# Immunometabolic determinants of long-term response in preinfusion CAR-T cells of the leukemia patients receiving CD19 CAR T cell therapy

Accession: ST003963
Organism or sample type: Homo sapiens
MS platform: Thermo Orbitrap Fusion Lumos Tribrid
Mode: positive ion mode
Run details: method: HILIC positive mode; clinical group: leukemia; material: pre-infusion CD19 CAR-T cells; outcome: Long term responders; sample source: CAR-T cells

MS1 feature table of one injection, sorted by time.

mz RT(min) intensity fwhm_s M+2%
123.0916 13.55 1.1e5 18 -
114.0742 13.55 1.0e5 11 -
139.0977 13.55 9.7e4 17 -
97.0647 13.57 3.7e5 36 -
100.0631 13.58 2.1e5 4 -
121.0635 13.58 1.4e5 16 -
140.0818 13.59 1.1e6 5 -
95.0603 13.59 6.6e5 9 -
167.1291 13.59 1.0e5 11 -
123.0665 13.59 1.0e5 12 -
219.1368 13.59 9.8e4 9 -
206.1399 13.59 9.4e4 10 -
86.0838 13.60 3.9e5 9 -
136.0869 13.60 3.7e5 8 -
84.0556 13.60 1.1e5 13 -
153.1135 13.61 3.5e5 5 -
138.1025 13.61 2.6e5 5 -
167.0927 13.61 2.0e5 5 -
165.0770 13.61 1.9e5 7 -
188.0929 13.61 1.8e5 4 -
220.1192 13.61 1.1e5 6 -
223.1187 13.61 9.9e4 10 -
123.0804 13.66 7.8e5 26 -
269.2111 13.67 1.1e5 47 -
124.0523 13.68 9.3e5 9 -
268.1041 13.69 4.7e5 128 -
97.0760 13.70 8.2e5 3 -
124.0523 13.74 9.1e5 5 -
74.0964 13.75 1.1e6 16 -
97.0647 13.75 4.0e5 4 -
119.0815 13.75 3.4e5 9 -
323.1852 13.75 9.3e4 28 -
121.0635 13.78 1.4e5 11 -
159.0764 13.80 1.1e5 22 -
139.0977 13.82 9.4e4 13 -
138.0913 13.84 5.5e5 40 -
206.1035 13.84 1.1e5 25 -
200.0930 13.84 1.0e5 14 -
178.2833 13.84 1.5e5 18 -
177.1134 13.84 1.4e5 11 -
124.0523 13.87 8.6e5 5 -
113.1072 13.88 1.1e6 34 -
124.0523 13.91 8.8e5 13 -
123.0804 13.92 8.8e5 34 -
237.1850 13.92 9.4e4 66 -
178.9863 13.93 1.1e5 37 -
213.1484 13.93 9.5e4 112 -
450.2695 13.95 1.0e5 4 -
110.0712 13.98 1.1e6 5 -
140.0818 13.98 1.0e6 5 -
126.1025 13.98 6.4e5 3 -
86.0838 13.98 4.4e5 3 -
149.0822 13.98 3.9e5 4 -
179.0928 13.98 3.5e5 4 -
119.0815 13.98 3.3e5 4 -
126.0661 13.98 2.9e5 6 -
192.1244 13.98 2.6e5 5 -
128.1182 13.98 2.0e5 3 -
197.1033 13.98 1.3e5 20 -
139.0962 13.98 1.3e5 19 -
482.4048 13.98 1.0e5 15 -
185.1174 13.98 9.3e4 27 -
163.0978 13.99 7.3e5 4 -
138.1025 13.99 3.1e5 3 -
153.1135 13.99 3.1e5 4 -
165.1133 13.99 3.0e5 6 -
161.0821 13.99 2.9e5 4 -
175.0978 13.99 1.7e5 7 -
231.1355 13.99 1.3e5 9 -
197.0008 13.99 1.3e5 11 -
121.0635 13.99 1.2e5 3 -
167.1291 13.99 1.2e5 3 -
215.1033 13.99 1.1e5 14 -
206.1400 13.99 1.1e5 4 -
153.0772 13.99 1.0e5 3 -
206.1035 13.99 1.0e5 5 -
131.1178 13.99 9.6e5 16 -
138.0912 13.99 5.8e5 9 -
281.1748 13.99 9.6e4 29 -
167.1066 14.00 1.7e5 123 -
137.0457 14.03 9.5e4 77 -
138.0912 14.07 5.9e5 5 -
97.0647 14.07 4.4e5 28 -
330.2640 14.08 1.1e5 66 -
258.1700 14.08 1.1e5 17 -
253.1798 14.08 1.0e5 82 -
265.1433 14.10 1.0e5 97 -
279.2318 14.11 1.0e5 27 -
249.1484 14.19 1.1e5 27 -
327.1797 14.19 1.0e5 74 -
124.0523 14.20 8.1e5 14 -
127.0753 14.20 9.4e4 71 -
324.2019 14.20 9.4e4 44 -
332.1704 14.21 9.8e4 93 -
131.1178 14.22 9.6e5 42 -
114.0913 14.22 6.0e5 76 -
190.1087 14.23 3.1e5 6 -
176.0931 14.23 2.7e5 6 -
139.0967 14.23 1.2e5 35 -
200.0929 14.23 1.1e5 20 -
